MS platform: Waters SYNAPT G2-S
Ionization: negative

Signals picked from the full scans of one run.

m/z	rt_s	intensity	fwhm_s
448.214	470	1.3e3	4
900.559	470	1.3e3	9
501.285	471	6.6e3	7
645.361	471	5.7e3	5
283.110	471	5.6e3	5
655.403	471	3.2e3	6
625.358	471	2.4e3	4
462.321	471	2.1e3	4
1091.611	471	1.8e3	5
468.240	471	1.4e3	8
924.557	471	1.3e3	7
321.210	471	1.1e3	9
489.242	471	1.1e3	6
319.194	471	1.1e3	10
651.370	471	1.1e3	8
307.194	471	1.0e3	10
402.231	471	8.8e2	6
691.340	471	8.8e2	6
507.204	472	5.4e3	7
480.277	472	4.8e3	6
1164.833	472	3.3e3	5
389.269	472	2.9e3	5
853.519	472	2.8e3	8
509.256	472	2.7e3	6
632.194	472	2.3e3	6
519.277	472	1.9e3	7
548.308	472	1.5e3	5
1192.872	472	1.2e3	5
452.222	472	1.1e3	17
465.238	474	7.0e3	5
524.230	474	5.9e3	4
905.531	474	4.8e3	6
503.299	474	4.6e3	7
457.294	474	4.5e3	5
551.264	474	4.4e3	8
541.282	474	3.4e3	6
329.233	474	3.0e3	15
451.268	474	2.8e3	5
1046.485	474	2.4e3	7
563.263	474	1.9e3	4
305.178	474	1.4e3	9
508.309	474	1.1e3	5
547.196	474	8.9e2	9
543.253	475	5.8e3	7
633.361	475	3.9e3	6
490.261	475	2.6e3	6
638.328	475	2.3e3	3
692.407	475	2.0e3	11
485.326	475	1.7e3	6
902.579	475	1.5e3	6
675.395	475	1.3e3	14
519.293	475	9.1e2	3
689.408	475	8.8e2	17
496.272	476	6.5e3	23
594.239	476	5.9e3	10
539.297	476	5.5e3	4
499.305	476	4.0e3	6
611.240	476	2.5e3	8
423.274	476	2.0e3	4
621.292	476	1.7e3	3
327.218	476	1.7e3	4
433.279	477	6.9e3	4
772.363	477	6.7e3	5
715.327	477	3.2e3	4
395.206	477	2.6e3	5
511.271	477	1.9e3	9
684.208	477	1.6e3	4
553.277	477	8.7e2	15
569.307	478	6.9e3	4
482.293	478	5.3e3	5
451.235	478	4.1e3	10
786.380	478	1.5e3	4
375.183	479	4.2e3	7
554.346	479	3.3e3	5
541.337	479	1.7e3	7
397.166	479	1.0e3	7
617.331	480	7.6e3	4
463.222	480	7.0e3	4
535.373	480	6.4e3	4
485.289	480	6.4e3	6
541.238	480	6.2e3	6
902.504	480	4.3e3	5
490.240	480	2.9e3	3
315.136	480	2.6e3	7
609.225	480	2.2e3	7
661.401	480	2.1e3	13
543.297	480	1.9e3	5
501.253	480	1.6e3	7
1164.830	480	1.6e3	4
545.181	480	1.5e3	3
535.220	480	1.3e3	5
441.300	480	1.2e3	4
623.340	481	3.7e3	4
647.377	481	3.2e3	8
809.466	481	2.0e3	8
400.215	482	7.2e3	5
593.357	482	4.3e3	7
629.331	482	2.9e3	6
567.292	482	2.2e3	5
855.472	482	2.1e3	6
526.294	482	1.2e3	13
495.331	482	1.2e3	8
353.232	483	5.7e3	5
543.253	483	4.1e3	5
541.313	483	3.2e3	5
611.239	483	1.9e3	5
905.530	483	1.7e3	4
351.217	483	1.3e3	10
523.267	483	1.3e3	10
249.152	483	1.1e3	11
421.218	483	9.7e2	6
631.366	485	6.5e3	6
732.438	485	3.6e3	15
713.313	485	3.3e3	8
461.253	485	2.1e3	5
387.253	485	1.9e3	8
537.282	485	1.8e3	5
699.353	485	1.6e3	5
648.347	485	1.3e3	7
663.307	485	1.0e3	5
377.232	485	9.6e2	11
492.277	486	7.1e3	5
494.292	486	3.8e3	6
531.292	486	3.4e3	5
555.293	486	2.4e3	5
633.327	486	2.0e3	5
337.118	486	1.1e3	11
693.342	486	8.9e2	5
768.544	486	8.8e2	24
850.555	487	3.5e3	8
552.335	487	2.9e3	5
854.585	487	1.9e3	11
828.572	487	1.5e3	18
826.552	487	1.0e3	14
174.956	487	9.7e2	7
607.345	487	8.5e2	25
365.196	487	8.5e2	30
651.408	488	4.7e3	3
830.587	488	4.2e3	13
520.362	488	2.2e3	4
824.540	488	2.0e3	10
333.207	488	1.6e3	8
830.492	488	1.5e3	12
776.541	488	1.4e3	11
800.539	488	1.3e3	10
591.341	488	1.1e3	4
449.250	488	1.1e3	8
112.986	488	9.3e2	10
307.194	488	9.2e2	15
701.348	488	8.7e2	13
527.260	489	3.3e3	3
929.577	489	3.0e3	5
634.366	489	2.6e3	4
403.247	489	2.4e3	8
931.585	489	8.8e2	14
293.178	490	6.5e3	16
291.162	490	4.7e3	9
584.287	490	2.9e3	9
527.302	490	2.6e3	10
615.314	490	2.2e3	4
265.143	490	2.2e3	4
453.228	490	1.2e3	13
911.496	491	6.9e3	4
901.501	491	6.7e3	3
1162.820	491	4.8e3	4
541.237	491	4.7e3	5
545.179	491	4.2e3	3
490.240	491	3.2e3	3
505.188	491	2.8e3	7
441.241	491	2.5e3	5
387.253	491	1.7e3	4
497.291	491	1.5e3	18
535.220	491	1.2e3	4
849.489	491	1.1e3	4
435.295	492	7.3e3	4
585.301	492	6.9e3	3
795.449	492	4.2e3	4
1059.597	492	2.5e3	4
617.331	492	2.0e3	7
509.255	492	1.5e3	9
662.359	492	9.4e2	6
497.166	492	8.8e2	16
543.253	493	2.8e3	7
529.278	493	2.6e3	9
538.318	493	2.4e3	6
503.333	493	1.8e3	9
351.181	493	1.1e3	5
465.237	494	5.4e3	5
905.532	494	4.2e3	5
363.289	494	4.0e3	7
517.261	494	2.7e3	6
251.132	494	2.2e3	9
492.256	494	2.1e3	9
361.274	494	2.0e3	8
596.279	494	1.6e3	7
879.588	494	1.1e3	4
836.532	496	7.4e3	8
659.341	496	5.8e3	4
552.331	496	5.4e3	4
548.199	496	2.4e3	9
